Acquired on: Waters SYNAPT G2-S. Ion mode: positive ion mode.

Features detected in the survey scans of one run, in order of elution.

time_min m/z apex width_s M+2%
12.40 140.002 3.2e2 12 -
12.40 764.637 2.8e2 3 -
12.40 255.233 2.7e2 2 -
12.40 787.580 1.6e2 3 -
12.41 525.362 5.4e2 13 -
12.41 272.260 4.5e2 2 -
12.41 837.548 3.1e2 18 -
12.41 702.500 3.0e2 18 -
12.41 330.255 2.6e2 5 -
12.41 121.029 2.5e2 11 -
12.41 656.565 5.1e2 5 -
12.41 333.338 4.2e2 2 -
12.41 171.149 3.5e2 8 -
12.41 932.524 3.1e2 2 -
12.41 407.279 2.9e2 2 -
12.41 603.289 2.5e2 1 -
12.41 360.363 2.5e2 3 -
12.41 271.155 2.4e2 5 -
12.41 606.332 5.3e2 2 -
12.41 679.388 4.1e2 3 -
12.41 658.471 4.0e2 8 -
12.41 772.511 4.0e2 4 -
12.41 627.493 3.6e2 1 -
12.41 372.346 3.6e2 18 -
12.41 1133.462 3.1e2 10 -
12.41 835.537 3.0e2 1 -
12.41 425.316 3.0e2 5 -
12.42 925.508 5.8e2 1 -
12.42 707.420 5.1e2 8 -
12.42 343.299 4.4e2 2 -
12.42 660.287 3.8e2 11 -
12.42 399.309 3.7e2 3 -
12.42 614.443 3.2e2 4 -
12.42 359.104 3.0e2 5 -
12.42 839.558 3.0e2 10 -
12.42 576.508 2.6e2 3 -
12.42 337.273 2.5e2 3 -
12.42 599.506 2.5e2 10 -
12.42 124.965 2.5e2 13 -
12.42 902.519 2.4e2 5 -
12.42 537.309 2.2e2 3 -
12.42 525.353 5.7e2 3 -
12.42 342.309 5.6e2 30 -
12.42 421.229 4.4e2 3 -
12.42 443.334 4.1e2 9 -
12.42 526.430 3.4e2 14 -
12.42 816.571 3.2e2 3 -
12.42 935.558 2.8e2 14 -
12.42 381.249 1.9e2 3 -
12.43 840.573 5.6e2 9 -
12.43 657.332 5.1e2 3 -
12.43 797.537 4.8e2 11 -
12.43 581.337 4.5e2 4 -
12.43 1132.465 3.2e2 5 -
12.43 367.335 2.6e2 1 -
12.43 860.535 2.3e2 3 -
12.43 595.315 1.9e2 6 -
12.44 459.309 3.0e2 11 -
12.44 855.593 2.3e2 11 -
12.44 934.551 1.8e2 2 -
12.44 848.505 5.5e2 5 -
12.44 645.309 4.4e2 7 -
12.44 417.335 3.7e2 10 -
12.44 336.131 3.6e2 7 -
12.44 927.731 3.3e2 4 -
12.44 566.318 2.7e2 4 -
12.44 658.509 2.5e2 7 -
12.44 941.703 1.7e2 8 -
12.44 606.550 6.0e2 6 -
12.44 421.234 4.5e2 11 -
12.44 604.602 4.2e2 19 -
12.44 932.534 3.8e2 3 -
12.44 192.042 3.3e2 6 -
12.44 293.211 2.7e2 6 -
12.44 329.317 2.5e2 6 -
12.44 663.455 2.5e2 10 -
12.44 923.554 2.2e2 9 -
12.45 929.739 5.5e2 8 -
12.45 269.226 5.2e2 6 -
12.45 635.347 4.9e2 14 -
12.45 1033.356 4.2e2 8 -
12.45 749.511 3.7e2 9 -
12.45 644.490 3.6e2 10 -
12.45 537.322 3.6e2 7 -
12.45 854.585 3.5e2 7 -
12.45 772.521 2.9e2 8 -
12.45 663.263 1.8e2 9 -
12.46 304.299 3.6e2 12 -
12.46 163.041 2.8e2 8 -
12.46 421.335 1.9e2 8 -
12.49 826.552 3.9e2 9 -
12.49 963.794 3.6e2 22 -
12.49 441.295 2.4e2 5 -
12.52 810.565 3.2e2 8 -
12.52 628.492 3.2e2 10 -
12.52 629.506 2.4e2 7 -
12.52 627.498 2.3e2 9 -
12.52 667.532 2.0e2 10 -
12.54 766.530 6.3e2 13 -
12.54 926.513 4.9e2 8 -
